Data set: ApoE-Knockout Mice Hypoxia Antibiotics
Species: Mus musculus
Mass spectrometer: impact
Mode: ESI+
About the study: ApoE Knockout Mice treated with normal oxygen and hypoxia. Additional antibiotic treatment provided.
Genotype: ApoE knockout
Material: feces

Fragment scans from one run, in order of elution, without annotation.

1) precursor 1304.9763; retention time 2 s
644.0188(5)
664.8256(7)
681.9658(5)
683.8247(5)
683.9625(17)
684.9640(11)
685.9333(13)
685.9526(8)
686.9489(6)
701.8038(6)
701.9631(100)
702.9062(5)
702.9634(21)
703.9600(52)
704.9603(9)
711.9563(10)
712.1478(7)
712.9599(5)
724.9987(5)
1073.3900(7)
1089.2367(7)
1304.9716(17)

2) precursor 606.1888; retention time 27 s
103.0394(3)
113.0233(4)
126.0778(14)
128.0459(11)
131.0331(3)
141.0192(9)
143.0838(2)
159.0287(7)
172.0718(100)
173.0749(9)
186.0786(3)
217.1184(10)
218.1207(4)
348.1035(99)
349.1074(13)
350.1105(3)

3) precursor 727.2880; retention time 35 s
121.0288(14)
126.0569(18)
166.0492(13)
167.0347(21)
168.0655(11)
172.0582(14)
179.0323(18)
186.0764(22)
189.1220(12)
196.0597(20)
197.0437(33)
204.0849(41)
215.0560(13)
256.0833(28)
274.0910(100)
275.0951(16)
292.1035(34)
300.1141(13)
318.1294(21)
399.1888(20)
417.1944(18)
506.2463(21)

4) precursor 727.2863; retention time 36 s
121.0280(19)
138.0506(11)
167.0337(27)
179.0352(15)
189.1267(9)
197.0447(29)
204.0875(22)
214.0701(10)
215.0534(14)
256.0805(16)
274.0917(100)
275.0964(9)
292.0999(32)
300.1217(20)
318.1273(13)
366.1389(11)
381.1761(9)
399.1860(15)
417.1967(12)
495.1737(9)
506.2408(27)
507.2479(9)

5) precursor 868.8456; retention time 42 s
126.0560(12)
138.0537(11)
167.0359(11)
172.0680(11)
179.0336(19)
186.0748(11)
197.0461(20)
204.0871(25)
214.0719(9)
217.1191(16)
232.0807(11)
256.0791(19)
274.0907(100)
275.0926(12)
292.1041(32)
387.1954(11)
555.2353(26)
573.2521(22)
574.2483(13)
603.2928(14)
789.3582(30)
790.3654(17)

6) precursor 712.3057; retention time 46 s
121.0287(18)
126.0542(9)
151.0379(10)
167.0337(42)
168.0667(11)
179.0331(18)
186.0764(17)
196.0594(11)
197.0446(25)
204.0859(19)
214.0727(12)
215.0537(10)
238.0734(10)
256.0778(12)
259.1393(15)
274.0914(100)
275.0965(22)
292.1022(29)
364.1129(10)
476.2820(44)
679.3608(62)
680.3637(33)

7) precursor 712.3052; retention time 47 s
121.0296(19)
138.0543(15)
151.0383(9)
167.0334(35)
172.0611(12)
179.0357(18)
184.0603(10)
186.0749(12)
196.0625(15)
197.0440(27)
204.0860(25)
214.0718(16)
256.0802(15)
259.1410(16)
274.0909(100)
275.0958(14)
292.1021(32)
476.2813(45)
477.2852(14)
679.3618(61)
680.3633(21)
681.3618(9)

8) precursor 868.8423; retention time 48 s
167.0331(26)
168.0649(17)
186.0761(16)
196.0625(10)
197.0444(41)
204.0867(18)
215.0539(11)
217.1176(21)
232.0800(11)
256.0793(16)
274.0911(100)
275.0964(18)
292.0998(45)
293.1061(11)
366.1371(10)
537.2330(11)
555.2436(33)
573.2490(27)
574.2504(10)
603.2988(18)
789.3594(25)
790.3597(10)

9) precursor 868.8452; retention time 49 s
121.0285(9)
126.0535(9)
138.0543(9)
167.0341(18)
168.0647(10)
179.0333(12)
186.0773(19)
197.0437(20)
204.0864(23)
214.0725(9)
215.0556(12)
217.1188(24)
256.0823(11)
274.0921(100)
275.0938(15)
292.1025(30)
366.1388(10)
555.2407(25)
573.2544(24)
603.3026(16)
789.3552(24)
790.3657(10)

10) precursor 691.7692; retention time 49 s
121.0282(7)
126.0551(10)
138.0529(7)
151.0406(10)
167.0338(19)
179.0321(12)
186.0761(16)
196.0611(9)
197.0454(22)
201.1219(10)
204.0866(41)
214.0720(9)
217.1197(11)
219.1323(17)
232.0854(11)
256.0831(9)
274.0919(100)
275.0958(8)
292.1012(20)
300.1198(8)
381.1765(7)
435.2099(13)

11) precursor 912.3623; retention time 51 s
121.0288(7)
126.0556(7)
167.0342(11)
168.0645(9)
179.0340(11)
186.0765(12)
196.0605(7)
197.0463(15)
204.0868(29)
214.0697(11)
215.0563(9)
217.1170(12)
274.0907(100)
275.0942(12)
292.1018(25)
603.2917(8)
624.2659(8)
642.2685(14)
660.2798(17)
661.2850(13)
876.3927(22)
877.3933(10)

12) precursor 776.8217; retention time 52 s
126.0546(12)
138.0532(11)
167.0329(34)
179.0353(15)
186.0753(12)
197.0449(27)
204.0858(19)
215.0567(11)
229.1152(12)
256.0803(13)
270.1470(11)
274.0898(100)
275.0956(19)
292.1019(19)
366.1392(12)
381.1763(14)
399.1865(21)
417.1971(16)
498.2570(12)
516.2634(16)
605.3120(23)
606.3135(14)

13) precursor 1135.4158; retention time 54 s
96.0424(8)
126.0549(9)
138.0537(38)
167.0333(23)
168.0645(40)
186.0763(26)
197.0454(12)
204.0868(96)
205.0887(14)
215.0569(10)
274.0914(100)
275.0926(22)
292.1015(60)
293.1050(8)
366.1391(82)
367.1429(15)
528.1951(19)
657.2329(24)
658.2391(13)
857.3148(10)
874.3394(12)
1077.4270(9)

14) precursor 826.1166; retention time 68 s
144.0642(3)
150.0626(2)
159.0919(3)
172.0569(2)
186.0774(2)
188.0704(48)
189.0748(9)
190.0705(3)
205.0979(20)
206.1018(4)
207.1183(2)
238.0086(2)
274.0924(4)
290.0914(2)
292.0965(3)
379.1933(3)
485.1715(2)
540.0012(5)
622.0291(100)
623.0312(18)
624.0397(7)
789.3561(2)

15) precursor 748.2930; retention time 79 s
121.0285(14)
126.0542(18)
138.0549(20)
166.0514(14)
167.0324(45)
168.0636(21)
179.0330(28)
180.0426(14)
186.0760(69)
201.1188(14)
204.0839(47)
274.0920(100)
292.1029(15)
300.1210(25)
316.1057(35)
318.1272(21)
334.1135(18)
381.1886(16)
399.1442(17)
417.2007(27)
506.2413(38)
537.1499(14)

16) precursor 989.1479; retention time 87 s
106.0658(10)
134.0566(4)
138.0526(4)
151.0864(11)
160.0416(9)
174.0576(9)
175.0858(11)
189.0686(9)
191.0849(13)
192.0657(5)
209.0919(5)
278.1282(5)
279.1164(13)
306.1263(8)
307.1119(39)
308.1182(4)
309.1093(6)
324.1375(100)
325.1387(22)
326.1366(6)
368.1272(24)
369.1277(6)

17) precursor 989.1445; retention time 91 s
106.0647(12)
151.0853(11)
160.0428(7)
174.0578(12)
175.0849(17)
189.0679(11)
191.0851(10)
201.0660(4)
209.0929(10)
261.1007(5)
262.0899(4)
279.1170(11)
289.1003(4)
307.1100(42)
308.1137(13)
309.1059(4)
324.1367(100)
325.1400(26)
326.1341(12)
368.1261(27)
369.1301(8)
370.1230(5)

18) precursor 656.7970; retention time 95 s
98.0590(16)
106.0665(14)
121.0282(28)
126.0545(30)
138.0541(16)
160.0399(15)
167.0337(33)
168.0612(12)
186.0805(15)
196.0627(16)
197.0453(23)
204.0890(16)
215.0598(13)
215.1400(17)
230.1152(26)
256.0880(20)
274.0911(100)
275.1003(13)
292.1027(14)
324.1358(18)
365.2128(12)
444.2444(23)

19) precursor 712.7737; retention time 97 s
121.0284(32)
126.0545(47)
138.0532(34)
144.0655(37)
151.0395(26)
167.0365(27)
179.0336(87)
182.0430(38)
196.0616(20)
197.0430(50)
201.1214(35)
204.0853(30)
215.0552(23)
219.1362(54)
274.0899(100)
275.0955(27)
298.0926(24)
300.1167(33)
316.1004(82)
317.1065(22)
334.1129(35)
435.2025(22)

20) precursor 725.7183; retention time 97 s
83.0505(16)
97.0308(11)
100.0753(72)
100.1118(100)
101.0743(16)
118.0840(24)
126.0935(10)
144.1012(93)
145.1047(13)
185.1257(12)
186.0767(15)
197.0464(14)
204.0849(22)
240.0657(11)
242.0819(15)
253.0486(12)
257.0891(13)
274.0918(19)
299.1705(21)
303.0962(22)
324.1394(14)
329.0740(22)

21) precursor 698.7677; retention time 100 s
121.0280(20)
126.0546(11)
167.0334(25)
179.0340(13)
185.0920(9)
186.0750(15)
196.0595(12)
197.0442(29)
204.0872(25)
214.0723(9)
219.1340(8)
228.1337(10)
232.0801(10)
247.1106(13)
256.0821(14)
274.0927(100)
275.0929(11)
292.1011(28)
316.1320(16)
334.1420(8)
446.2584(13)
449.2027(15)

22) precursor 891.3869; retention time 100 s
116.0719(9)
126.0544(31)
138.0547(17)
144.0670(26)
168.0661(15)
186.0760(51)
187.0791(8)
204.0859(100)
205.0888(13)
213.1216(10)
214.1238(7)
274.0938(7)
324.1385(23)
325.1390(10)
366.1394(39)
367.1443(11)
368.1344(13)
472.2389(63)
473.2433(11)
759.3889(27)
760.3935(13)
761.3755(7)

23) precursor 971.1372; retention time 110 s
106.0649(26)
107.0684(3)
160.0428(15)
164.0520(2)
174.0553(19)
191.0816(2)
192.0477(22)
193.0506(3)
204.0877(2)
211.0712(3)
305.0951(2)
333.0892(4)
350.1165(29)
351.1178(6)
622.0287(100)
623.0330(15)

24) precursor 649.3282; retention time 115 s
120.0801(100)
129.1032(34)
157.0966(60)
169.0993(28)
172.0721(51)
205.0959(33)
211.1423(35)
213.1223(88)
215.1383(32)
223.1075(45)
226.1211(31)
256.1640(35)
259.1418(32)
271.1400(31)
274.1198(37)
314.1695(61)
319.1346(56)
333.0912(31)
359.1320(29)
410.2025(31)
475.2294(41)
649.3320(52)

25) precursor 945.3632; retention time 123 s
114.0369(3)
160.0430(100)
161.0454(6)
162.0395(3)
191.0815(12)
337.2517(4)
350.1157(43)
351.1196(8)
352.1140(2)
462.2665(22)
463.2684(6)
480.2765(10)
481.2791(3)
498.2856(7)
499.2888(2)
865.4052(2)

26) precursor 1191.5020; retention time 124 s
337.2512(14)
338.2527(5)
462.2661(100)
463.2692(31)
464.2671(9)
480.2773(91)
481.2798(23)
482.2782(9)
498.2870(56)
499.2911(20)
500.2863(5)
516.2983(15)
517.3016(5)
995.5648(4)
1013.5758(12)
1014.5861(7)
1015.5807(5)
1031.5920(13)
1032.5900(9)
1033.5907(4)
1111.5439(7)
1112.5454(7)

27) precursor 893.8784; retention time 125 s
126.0208(9)
208.0644(10)
209.1332(10)
213.1207(9)
223.1497(6)
301.1187(11)
319.2405(14)
333.2160(12)
337.2503(38)
338.2548(10)
351.2269(7)
462.2668(100)
463.2685(32)
464.2695(13)
476.2453(15)
480.2761(64)
481.1441(6)
481.2814(17)
482.2789(8)
498.2859(22)
499.2939(12)
516.3166(7)

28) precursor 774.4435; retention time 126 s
126.0220(49)
159.1165(6)
161.1324(5)
199.1483(3)
208.0638(6)
209.1315(3)
300.1261(3)
314.1397(3)
319.2411(8)
337.2517(25)
338.2551(6)
355.2622(17)
356.2657(5)
450.2667(5)
462.2662(53)
463.2693(17)
464.2673(5)
480.2769(100)
481.2799(30)
482.2778(9)
498.2868(11)
499.2904(3)

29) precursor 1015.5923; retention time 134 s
126.0189(4)
144.1040(3)
208.0631(3)
213.1678(4)
227.1445(3)
319.2398(10)
320.2430(4)
337.2517(24)
338.2549(12)
462.2649(100)
463.2694(51)
464.2688(11)
465.2717(4)
478.2661(7)
480.2762(42)
481.2801(22)
482.2791(6)
498.2871(25)
499.2888(8)
500.2858(5)
516.2962(9)
517.2933(3)

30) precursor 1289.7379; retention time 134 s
106.0684(7)
168.0642(6)
285.1636(6)
337.2471(18)
462.2666(100)
463.2699(60)
464.2687(13)
480.2771(71)
481.2805(26)
482.2779(10)
498.2186(6)
498.2879(47)
499.2910(29)
516.2990(34)
517.2996(9)
538.2817(9)
539.2833(6)
1015.6011(7)
1031.5865(38)
1032.4705(6)
1032.5822(12)
1033.5819(7)

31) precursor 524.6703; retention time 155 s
106.0646(36)
114.0373(29)
146.0593(5)
160.0428(100)
162.0387(9)
163.0870(12)
165.0898(9)
173.0706(15)
191.0824(10)
200.0373(7)
201.0655(27)
208.1079(7)
213.0656(12)
217.0643(8)
241.0608(9)
248.1025(6)
251.1159(5)
259.0709(28)
279.1105(6)
287.0835(6)
333.0902(45)
334.0939(10)

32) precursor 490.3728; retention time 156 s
85.0272(23)
106.0665(11)
111.1191(15)
135.1170(24)
145.1015(10)
149.0988(18)
150.0963(11)
151.1108(11)
157.0994(15)
160.0402(13)
165.1250(11)
173.1288(14)
187.1479(13)
205.1531(19)
211.1459(12)
219.2106(12)
237.2186(10)
311.2585(11)
329.2747(10)
339.2491(15)
409.3073(13)
490.3699(100)

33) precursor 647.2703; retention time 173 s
115.0373(5)
190.0853(7)
205.0980(6)
229.0961(5)
255.1141(10)
271.1054(5)
273.1235(4)
286.1290(6)
287.1377(5)
299.1390(100)
300.1414(21)
301.1169(10)
301.1461(5)
326.1248(4)
327.1328(16)
329.1476(5)
331.1263(5)
413.1728(5)
441.1658(14)
443.1805(14)
515.2275(5)
647.2687(30)

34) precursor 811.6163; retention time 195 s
104.1070(21)
184.0736(63)
185.0761(4)
258.1083(2)
311.2566(3)
476.3132(7)
494.3239(100)
495.3271(25)
496.3303(4)

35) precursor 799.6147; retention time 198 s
86.0974(2)
104.1072(31)
165.0910(2)
184.0732(70)
185.0772(6)
258.1097(4)
445.2240(3)
464.3128(10)
465.3142(3)
466.3276(3)
480.3473(3)
482.3223(100)
483.3253(27)
484.3297(7)
501.2901(2)

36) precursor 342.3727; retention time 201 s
95.0877(8)
96.0844(6)
97.0148(6)
97.0658(5)
107.0752(5)
108.0751(5)
112.0786(5)
120.0761(5)
166.1606(5)
167.0860(5)
185.2110(5)
186.2216(22)
198.1251(5)
202.1884(6)
202.2165(11)
276.2636(5)
278.2829(29)
288.2701(12)
306.2776(7)
307.2716(5)
308.2929(40)
342.3698(100)

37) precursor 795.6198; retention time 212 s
104.1065(25)
184.0733(84)
185.0753(6)
258.1090(3)
313.2715(3)
478.3279(9)
479.3297(3)
496.3385(100)
497.3412(28)
498.3429(6)

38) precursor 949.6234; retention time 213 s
104.1071(10)
184.0738(24)
478.3287(5)
496.3398(100)
497.3425(21)
498.3453(3)

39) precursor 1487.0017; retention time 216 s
104.1069(7)
184.0737(8)
478.3286(3)
496.3403(100)
497.3430(20)
498.3448(3)
599.4380(3)
991.6717(49)
992.6744(23)
993.6786(6)

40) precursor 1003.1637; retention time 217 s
104.1068(29)
146.9819(2)
184.0732(33)
459.2483(25)
460.2526(7)
478.3268(5)
496.3388(100)
497.3416(27)
498.3451(6)
508.3369(4)
510.3517(4)
518.3209(65)
519.3239(20)
520.3269(3)
991.6707(13)
992.6740(6)
993.6773(3)

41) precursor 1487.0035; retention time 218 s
104.1071(9)
184.0731(11)
478.3291(4)
496.3394(100)
497.3416(21)
498.3436(6)
510.3542(3)
599.4356(4)
991.6702(30)
992.6741(15)
993.6757(7)

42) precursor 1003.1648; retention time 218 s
104.1069(40)
105.1119(4)
184.0717(48)
185.0721(5)
313.2729(4)
339.2854(5)
459.2482(20)
460.2585(4)
478.3318(9)
496.3378(100)
497.3420(27)
498.3574(4)
499.3515(4)
508.3413(7)
510.3558(12)
518.2079(4)
518.3197(50)
519.3215(17)
520.3259(5)
522.3555(9)
991.6641(9)
992.6691(6)

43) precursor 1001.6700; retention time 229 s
104.1067(25)
184.0735(43)
185.0733(3)
186.0768(2)
258.1053(2)
480.3457(18)
481.3502(5)
482.3539(4)
496.3309(5)
504.3424(10)
505.3469(3)
510.3586(6)
518.3223(2)
522.3547(100)
523.3575(28)
524.3613(5)
532.3316(3)
544.3408(3)

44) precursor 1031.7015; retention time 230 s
104.1076(32)
184.0732(62)
185.0759(7)
473.2626(4)
485.2665(2)
492.3487(9)
504.3438(7)
505.3485(4)
510.3539(100)
511.3561(25)
512.3610(6)
522.3542(98)
523.3575(32)
524.3662(8)
532.3341(5)
533.3454(3)
544.3329(4)
545.3409(2)
1031.7035(23)

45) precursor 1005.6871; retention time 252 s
104.1067(3)
184.0732(100)
185.0759(7)
341.3029(2)
506.3587(4)
524.3706(50)
525.3726(14)
526.3716(4)
546.3512(3)

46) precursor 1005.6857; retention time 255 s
104.1070(11)
184.0737(28)
341.3026(2)
506.3596(6)
524.3698(100)
525.3730(29)
526.3768(6)

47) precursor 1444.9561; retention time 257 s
104.1061(4)
184.0739(4)
216.0651(3)
310.3123(3)
311.3076(2)
341.3034(44)
342.3081(9)
421.2689(4)
464.3124(20)
465.3188(4)
482.3229(100)
483.3256(24)
484.3258(7)
506.3453(2)
524.3684(10)
525.3739(4)
546.3511(4)
547.3445(4)
963.6407(4)
1048.7329(2)

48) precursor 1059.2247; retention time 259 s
104.1066(34)
105.1121(2)
184.0735(33)
185.0780(2)
487.2802(21)
488.2850(8)
489.2875(2)
506.3608(5)
524.3698(100)
525.3735(24)
526.3743(6)
538.3854(2)
546.3515(63)
547.3547(18)
548.3537(5)
1047.7349(15)
1048.7384(10)
1049.7429(4)

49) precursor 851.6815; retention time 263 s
104.1057(37)
105.1110(9)
145.0531(5)
162.0749(3)
184.0732(82)
186.0779(3)
187.1112(3)
204.0899(5)
258.1033(4)
310.3089(4)
341.3000(3)
342.2983(3)
447.2896(3)
487.2867(3)
506.2827(3)
506.3634(11)
507.3689(3)
522.3441(3)
524.3696(100)
525.3762(32)
526.3696(9)
546.3446(4)

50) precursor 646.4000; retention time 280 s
165.0916(4)
199.0209(12)
200.0266(3)
217.0343(2)
468.3625(2)
469.3644(100)
470.3667(34)
471.3702(7)
627.3853(3)
646.4003(6)

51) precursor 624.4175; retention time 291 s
137.0971(3)
165.0910(83)
166.0943(10)
331.9558(3)
393.9708(5)
413.9755(4)
455.9864(4)
475.9920(4)
477.9894(6)
540.0054(17)
541.0056(2)
558.0158(4)
622.0280(100)

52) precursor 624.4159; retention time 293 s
165.0911(29)
166.0934(3)
331.9542(2)
393.9685(4)
413.9770(3)
415.9707(3)
455.9879(4)
475.9923(3)
477.9871(6)
540.0056(16)
541.0059(5)
558.0147(5)
622.0285(100)

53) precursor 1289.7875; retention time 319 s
96.0458(2)
98.0591(2)
126.0526(4)
127.0589(2)
138.0547(4)
144.0653(4)
168.0655(5)
184.0737(5)
186.0762(43)
187.0791(3)
204.0869(63)
205.0902(5)
330.1116(2)
366.1372(100)
367.1415(17)
368.1486(7)
528.1937(3)
582.5014(3)
582.5536(3)
583.5431(5)
600.5490(5)
601.5549(3)

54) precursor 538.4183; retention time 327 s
62.9942(6)
89.0587(21)
104.1062(100)
105.0720(8)
105.1125(9)
124.9991(26)
133.0867(16)
177.1105(8)
181.0230(14)
181.9860(7)
184.0722(82)
185.0614(12)
195.0007(7)
239.1533(9)
240.0797(7)
264.2702(8)
282.2745(7)
283.2856(7)
327.1996(8)
340.3176(8)
536.4058(9)
538.4175(35)

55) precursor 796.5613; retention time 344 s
95.0846(7)
124.9988(6)
146.9807(54)
184.0728(100)
185.0773(9)
313.2715(5)
591.5353(6)
592.5466(6)
595.4623(5)
611.5076(5)
613.4816(35)
614.4109(4)
614.4908(10)
615.4991(10)
734.4656(5)
737.4727(20)
738.4711(13)
739.5013(7)
741.4446(7)
783.5582(5)
794.5653(7)
796.5515(12)

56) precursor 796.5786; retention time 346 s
97.1050(6)
124.9965(5)
146.9816(26)
164.9939(4)
184.0728(100)
185.0762(4)
264.2787(4)
282.2760(4)
459.2339(3)
591.5363(6)
613.4791(21)
614.4812(9)
615.5146(4)
617.4527(5)
625.5394(4)
737.4734(26)
738.4803(8)
741.4443(3)
780.5522(4)
794.4993(4)
794.5734(5)
796.5702(10)

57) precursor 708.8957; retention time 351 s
86.0957(9)
98.9662(10)
116.9496(8)
120.0428(9)
121.0300(25)
125.0133(9)
132.0474(9)
137.1344(9)
167.0332(14)
173.9084(8)
184.0730(100)
197.0379(15)
232.0833(8)
236.2357(29)
237.2400(8)
274.0872(32)
275.0923(14)
282.2747(8)
376.2208(8)
432.2766(9)
470.2083(9)
492.4756(20)

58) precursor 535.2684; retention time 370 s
110.0762(5)
171.0448(4)
224.2337(7)
225.2324(4)
236.2368(32)
237.2417(7)
246.1726(4)
250.2704(4)
252.2555(7)
253.2718(4)
254.2388(8)
262.2502(4)
264.2672(26)
282.2425(4)
282.2802(4)
449.1780(4)
462.2341(5)
463.2771(8)
464.2641(6)
476.2509(7)
476.8820(4)
535.2700(100)

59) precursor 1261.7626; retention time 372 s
126.0566(3)
138.0562(4)
144.0659(5)
168.0649(4)
186.0761(41)
187.0806(5)
204.0868(64)
205.0919(9)
366.1397(100)
367.1425(12)
368.1436(5)
572.5269(6)

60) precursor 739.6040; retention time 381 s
93.0663(2)
102.0990(2)
104.1068(2)
130.0529(3)
146.9829(6)
165.0870(3)
184.0740(33)
185.0743(7)
186.0825(6)
225.2266(2)
267.2487(2)
283.2774(2)
381.2968(100)
382.2282(3)
382.2999(25)
383.2999(5)
538.4703(3)
557.4437(2)
559.4824(5)
578.5217(2)
683.4598(2)
736.5519(3)

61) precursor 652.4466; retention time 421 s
125.0000(2)
165.0860(3)
184.0736(12)
202.1273(3)
218.1542(100)
219.1567(12)
264.2707(2)
435.2996(97)
436.3033(28)
437.3063(8)

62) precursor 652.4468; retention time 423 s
95.0875(9)
129.0917(7)
171.1204(8)
176.1057(9)
178.1231(7)
184.0726(40)
191.0694(8)
205.1863(9)
218.1549(100)
219.1563(28)
250.2511(8)
264.2683(7)
265.2543(7)
274.1980(10)
282.2908(12)
333.1640(8)
418.6730(7)
432.2879(8)
435.3009(98)
436.3041(35)
462.3398(7)
649.4346(10)

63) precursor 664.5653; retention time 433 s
138.1016(8)
141.0376(9)
165.0900(10)
173.1272(8)
184.0201(9)
184.0716(15)
186.0708(11)
215.1801(10)
231.1737(8)
261.1152(10)
264.2037(10)
268.2653(8)
311.2899(33)
361.3307(12)
523.4312(8)
523.4858(9)
585.3406(10)
600.3712(9)
600.5674(19)
601.5875(19)
647.3951(9)
664.5681(100)
